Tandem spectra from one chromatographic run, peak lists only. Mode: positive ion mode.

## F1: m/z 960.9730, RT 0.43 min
mass/charge | 89.0579 | 133.0876 | 144.0828 | 146.0943 | 177.1118 | 212.1321 | 221.1492 | 864.9837 | 928.5388 | 946.1049 | 960.9672
Abundance | 6 | 4 | 3 | 3 | 12 | 3 | 2 | 2 | 2 | 2 | 100

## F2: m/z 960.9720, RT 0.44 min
mass/charge | 87.0452 | 89.0579 | 117.0950 | 132.0470 | 133.0816 | 135.0033 | 177.1280 | 212.1350 | 219.9919 | 226.9484 | 228.9563 | 258.8899 | 329.0904 | 807.8798 | 849.7454 | 850.0757 | 866.7854 | 893.7320 | 906.3093 | 912.6400 | 924.1584 | 960.9654
Abundance | 3 | 2 | 3 | 3 | 3 | 2 | 5 | 2 | 2 | 4 | 2 | 2 | 3 | 2 | 3 | 2 | 2 | 3 | 2 | 2 | 2 | 100

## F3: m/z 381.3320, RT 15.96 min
mass/charge | 113.0176 | 129.0472 | 133.0870 | 145.0446 | 155.1450 | 186.1561 | 193.0861 | 202.9572 | 293.1363 | 319.9350 | 363.3123 | 364.3204 | 379.2598 | 381.3300
Abundance | 1 | 3 | 1 | 2 | 1 | 1 | 1 | 1 | 1 | 1 | 1 | 1 | 1 | 100

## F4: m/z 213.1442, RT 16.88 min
mass/charge | 111.0381 | 123.0840 | 127.0343 | 129.0492 | 130.0446 | 131.0278 | 145.0426 | 148.9759 | 162.9944 | 163.0212 | 169.0811 | 179.1029 | 191.0297 | 195.1318 | 196.1338 | 197.1115 | 198.1202 | 213.1436
Abundance | 1 | 1 | 1 | 6 | 1 | 1 | 5 | 2 | 2 | 1 | 1 | 1 | 1 | 10 | 2 | 5 | 1 | 100

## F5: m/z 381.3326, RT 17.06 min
mass/charge | 111.0377 | 129.0474 | 145.0419 | 155.1475 | 363.3070 | 379.3144 | 381.3288
Abundance | 1 | 1 | 2 | 1 | 1 | 1 | 100

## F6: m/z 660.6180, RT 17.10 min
mass/charge | 121.0151 | 137.0111 | 153.0033 | 155.0172 | 171.0158 | 391.3055 | 392.3111 | 625.5732 | 643.5867 | 644.5909 | 645.5892
Abundance | 5 | 6 | 6 | 6 | 16 | 17 | 5 | 8 | 100 | 52 | 16

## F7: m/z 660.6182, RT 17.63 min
mass/charge | 121.0140 | 137.0091 | 153.0039 | 155.0186 | 171.0144 | 391.3067 | 392.3086 | 625.5767 | 626.5793 | 643.5867 | 644.5891 | 645.5895
Abundance | 10 | 8 | 9 | 5 | 22 | 23 | 5 | 10 | 5 | 100 | 52 | 19

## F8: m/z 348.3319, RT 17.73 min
mass/charge | 77.0066 | 84.0879 | 95.0146 | 107.0543 | 110.1158 | 139.0234 | 147.0755 | 157.1085 | 223.1194 | 239.2390 | 240.2360 | 248.1503 | 280.0560 | 290.1591 | 305.1487 | 307.2112 | 313.2174 | 313.2699 | 314.2752 | 326.8352 | 331.3139 | 346.2374
Abundance | 19 | 15 | 21 | 16 | 16 | 15 | 17 | 17 | 22 | 100 | 17 | 30 | 22 | 20 | 15 | 29 | 24 | 39 | 25 | 18 | 21 | 15

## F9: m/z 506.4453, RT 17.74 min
mass/charge | 471.4048 | 472.4078 | 489.4146 | 490.4184 | 491.4164
Abundance | 9 | 5 | 100 | 40 | 12

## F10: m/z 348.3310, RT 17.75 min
mass/charge | 83.0883 | 89.0443 | 89.0593 | 93.1289 | 98.0143 | 109.1044 | 149.0639 | 171.0154 | 174.0914 | 195.0955 | 230.1489 | 239.2349 | 248.0873 | 248.1499 | 249.1530 | 290.1624 | 297.0737 | 304.1772 | 313.1878 | 313.2740 | 331.2979 | 346.3298
Abundance | 11 | 12 | 10 | 10 | 10 | 11 | 10 | 10 | 11 | 11 | 42 | 39 | 11 | 12 | 9 | 23 | 11 | 11 | 11 | 100 | 36 | 18

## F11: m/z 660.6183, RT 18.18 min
mass/charge | 121.0137 | 137.0085 | 153.0047 | 155.0209 | 171.0153 | 391.3053 | 392.3071 | 625.5758 | 643.5871 | 644.5908 | 645.5888
Abundance | 8 | 7 | 8 | 5 | 19 | 20 | 6 | 8 | 100 | 53 | 18

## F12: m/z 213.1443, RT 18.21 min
mass/charge | 127.0330 | 129.0484 | 131.0270 | 131.9313 | 145.0452 | 148.9784 | 162.9953 | 172.9962 | 179.1008 | 195.1326 | 196.1336 | 197.1112 | 198.1107 | 213.1427
Abundance | 2 | 6 | 1 | 1 | 7 | 1 | 2 | 1 | 2 | 10 | 1 | 4 | 1 | 100

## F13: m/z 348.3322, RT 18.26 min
mass/charge | 95.0842 | 101.0386 | 113.0621 | 136.1207 | 149.9755 | 161.0827 | 221.2268 | 223.1195 | 230.1647 | 239.2372 | 241.2469 | 243.7512 | 281.2436 | 290.1622 | 291.1738 | 313.2706 | 314.2900 | 326.8479 | 330.2778 | 331.2818 | 333.3113 | 346.3238
Abundance | 25 | 22 | 18 | 15 | 16 | 22 | 24 | 26 | 32 | 84 | 19 | 17 | 23 | 90 | 21 | 100 | 15 | 37 | 23 | 56 | 20 | 44

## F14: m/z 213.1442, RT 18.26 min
mass/charge | 111.0375 | 113.0142 | 127.0361 | 129.0476 | 130.0415 | 130.0505 | 145.0441 | 146.0437 | 148.9738 | 162.9926 | 179.0988 | 195.1314 | 196.1311 | 197.1116 | 213.1430
Abundance | 1 | 1 | 2 | 7 | 1 | 1 | 6 | 1 | 1 | 1 | 2 | 10 | 1 | 5 | 100

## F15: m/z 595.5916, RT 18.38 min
mass/charge | 85.1045 | 88.0736 | 119.0840 | 133.0852 | 177.1155 | 178.1110 | 196.9195 | 213.1397 | 281.2949 | 300.3091 | 309.3251 | 310.3093 | 327.3419 | 328.3408 | 433.3036 | 537.5447 | 538.5389 | 539.5485 | 549.3777 | 577.4692 | 593.5911 | 595.5930
Abundance | 16 | 33 | 20 | 34 | 24 | 14 | 16 | 34 | 30 | 15 | 57 | 47 | 58 | 44 | 21 | 100 | 30 | 18 | 19 | 30 | 15 | 65

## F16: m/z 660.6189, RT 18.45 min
mass/charge | 121.0136 | 137.0084 | 153.0035 | 155.0203 | 171.0156 | 391.3059 | 392.3086 | 625.5748 | 626.5773 | 643.5877 | 644.5899 | 645.5896
Abundance | 7 | 9 | 7 | 5 | 16 | 20 | 6 | 9 | 4 | 100 | 53 | 19

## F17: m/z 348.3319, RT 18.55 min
mass/charge | 85.1026 | 87.0465 | 103.0446 | 135.1019 | 151.0983 | 155.0273 | 227.2011 | 230.1386 | 231.1379 | 239.1151 | 239.2354 | 268.0892 | 290.1609 | 297.0720 | 307.2183 | 312.2824 | 313.2403 | 313.2729 | 314.2803 | 315.2298 | 326.8365 | 331.2903
Abundance | 13 | 12 | 13 | 12 | 16 | 19 | 17 | 49 | 13 | 15 | 41 | 12 | 44 | 13 | 26 | 14 | 14 | 100 | 19 | 20 | 12 | 23

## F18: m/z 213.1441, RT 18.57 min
mass/charge | 111.0374 | 113.0146 | 127.0356 | 129.0473 | 129.0671 | 130.0511 | 131.0305 | 131.9289 | 145.0420 | 146.0453 | 148.9745 | 149.9436 | 162.9909 | 179.0993 | 195.1317 | 196.1344 | 197.1117 | 198.1106 | 213.1431
Abundance | 2 | 1 | 2 | 6 | 1 | 1 | 1 | 1 | 6 | 1 | 1 | 1 | 1 | 1 | 10 | 1 | 5 | 1 | 100

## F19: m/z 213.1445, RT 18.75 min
mass/charge | 111.0387 | 113.0161 | 127.0308 | 129.0488 | 131.0276 | 131.9290 | 145.0429 | 146.0420 | 148.9775 | 162.9949 | 172.9893 | 179.1013 | 195.0940 | 195.1335 | 196.1374 | 197.1103 | 213.1434
Abundance | 1 | 1 | 2 | 7 | 2 | 1 | 9 | 1 | 1 | 2 | 1 | 1 | 1 | 11 | 2 | 3 | 100

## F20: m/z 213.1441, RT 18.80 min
mass/charge | 111.0372 | 127.0305 | 129.0488 | 131.0312 | 131.9315 | 145.0441 | 146.0436 | 149.9446 | 162.9920 | 172.9922 | 179.1042 | 195.1328 | 195.1606 | 196.1331 | 197.1115 | 198.1121 | 213.1425
Abundance | 1 | 1 | 6 | 1 | 1 | 6 | 1 | 1 | 2 | 1 | 2 | 11 | 1 | 1 | 4 | 1 | 100

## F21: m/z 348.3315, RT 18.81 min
mass/charge | 80.8709 | 83.0884 | 85.1028 | 151.0996 | 171.0150 | 175.0925 | 230.1459 | 239.1121 | 239.2390 | 248.1520 | 253.1353 | 281.9561 | 290.1645 | 296.1053 | 307.2190 | 313.2722 | 326.8420 | 329.2877 | 330.2836 | 330.2914 | 332.3040 | 346.3106
Abundance | 9 | 11 | 12 | 11 | 15 | 14 | 30 | 12 | 54 | 13 | 9 | 9 | 42 | 11 | 27 | 100 | 18 | 13 | 17 | 13 | 17 | 16

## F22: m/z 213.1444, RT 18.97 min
mass/charge | 111.0365 | 113.0162 | 127.0343 | 129.0481 | 130.0519 | 131.0277 | 145.0438 | 147.0374 | 162.9937 | 172.9908 | 179.1021 | 191.0253 | 195.1324 | 196.1329 | 197.1116 | 213.1431
Abundance | 1 | 1 | 2 | 5 | 1 | 2 | 7 | 1 | 3 | 1 | 1 | 1 | 11 | 1 | 3 | 100

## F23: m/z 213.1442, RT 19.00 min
mass/charge | 111.0364 | 113.0172 | 127.0349 | 129.0469 | 130.0481 | 131.0271 | 145.0426 | 146.0472 | 148.9778 | 162.9932 | 172.9897 | 179.1045 | 195.1305 | 197.1123 | 213.1429
Abundance | 1 | 1 | 2 | 5 | 1 | 2 | 6 | 1 | 1 | 2 | 1 | 2 | 10 | 4 | 100

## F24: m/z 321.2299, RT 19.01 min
mass/charge | 133.0992 | 135.0293 | 151.0262 | 153.0422 | 169.0371 | 171.0128 | 185.0309 | 196.1158 | 219.1237 | 223.1280 | 237.1347 | 238.1422 | 238.1661 | 253.0508 | 254.1217 | 267.0894 | 276.8281 | 289.2020 | 303.2188 | 304.2224 | 307.2148 | 321.2281
Abundance | 2 | 5 | 3 | 8 | 20 | 6 | 5 | 2 | 11 | 4 | 44 | 2 | 3 | 3 | 2 | 2 | 4 | 4 | 23 | 4 | 3 | 100

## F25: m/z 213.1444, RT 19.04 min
mass/charge | 111.0377 | 113.0133 | 127.0330 | 129.0482 | 130.0479 | 131.0280 | 145.0436 | 146.0482 | 148.9764 | 162.9932 | 163.9962 | 179.1021 | 195.1327 | 195.1624 | 196.1349 | 197.1116 | 197.1355 | 198.1155 | 213.1432
Abundance | 1 | 1 | 1 | 6 | 1 | 1 | 9 | 1 | 1 | 2 | 1 | 1 | 10 | 1 | 2 | 4 | 1 | 1 | 100

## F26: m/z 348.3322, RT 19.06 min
mass/charge | 89.0612 | 109.1065 | 189.1086 | 223.1224 | 227.1980 | 239.1053 | 239.2361 | 240.2459 | 257.2600 | 278.2263 | 280.2260 | 283.9487 | 290.1570 | 307.2145 | 312.2820 | 313.2750 | 326.8341 | 329.2911 | 330.2835 | 330.3124 | 331.3082 | 331.3538
Abundance | 13 | 16 | 19 | 39 | 23 | 16 | 48 | 21 | 15 | 12 | 12 | 12 | 19 | 66 | 25 | 100 | 12 | 27 | 33 | 14 | 17 | 12

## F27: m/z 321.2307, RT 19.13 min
mass/charge | 121.0117 | 135.0300 | 150.0608 | 151.0251 | 153.0062 | 153.0406 | 169.0361 | 171.0142 | 185.0287 | 219.1213 | 220.1356 | 223.1218 | 237.1373 | 238.1394 | 239.1192 | 260.0384 | 271.0631 | 303.2184 | 304.2323 | 307.2133 | 307.2674 | 321.2280
Abundance | 2 | 5 | 2 | 3 | 4 | 12 | 14 | 3 | 5 | 6 | 3 | 5 | 38 | 7 | 3 | 2 | 3 | 13 | 5 | 6 | 2 | 100

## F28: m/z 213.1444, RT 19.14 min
mass/charge | 111.0362 | 113.0169 | 127.0315 | 129.0490 | 131.0280 | 131.9281 | 145.0441 | 148.9781 | 149.9424 | 162.9947 | 179.1027 | 195.1317 | 196.1322 | 197.1125 | 213.1433
Abundance | 1 | 1 | 2 | 6 | 2 | 1 | 8 | 1 | 1 | 2 | 1 | 10 | 1 | 4 | 100

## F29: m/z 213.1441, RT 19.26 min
mass/charge | 111.0386 | 127.0332 | 129.0480 | 130.0486 | 131.0275 | 145.0423 | 146.0465 | 162.9945 | 172.9851 | 179.1023 | 195.1313 | 196.1349 | 197.1116 | 198.1176 | 213.1432
Abundance | 2 | 2 | 7 | 1 | 2 | 6 | 1 | 2 | 1 | 1 | 10 | 1 | 3 | 1 | 100

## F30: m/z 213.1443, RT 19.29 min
mass/charge | 111.0372 | 127.0319 | 129.0482 | 130.0498 | 131.0279 | 131.9290 | 145.0431 | 146.0464 | 148.9840 | 149.9426 | 152.1063 | 162.9918 | 172.9920 | 179.1015 | 195.1314 | 196.1358 | 197.1116 | 198.1141 | 213.1428
Abundance | 2 | 1 | 6 | 1 | 1 | 1 | 5 | 1 | 1 | 1 | 1 | 3 | 1 | 1 | 10 | 1 | 3 | 1 | 100

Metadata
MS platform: Maxis II q-TOF
Sample: run type: blank
Dataset: Various plant parts
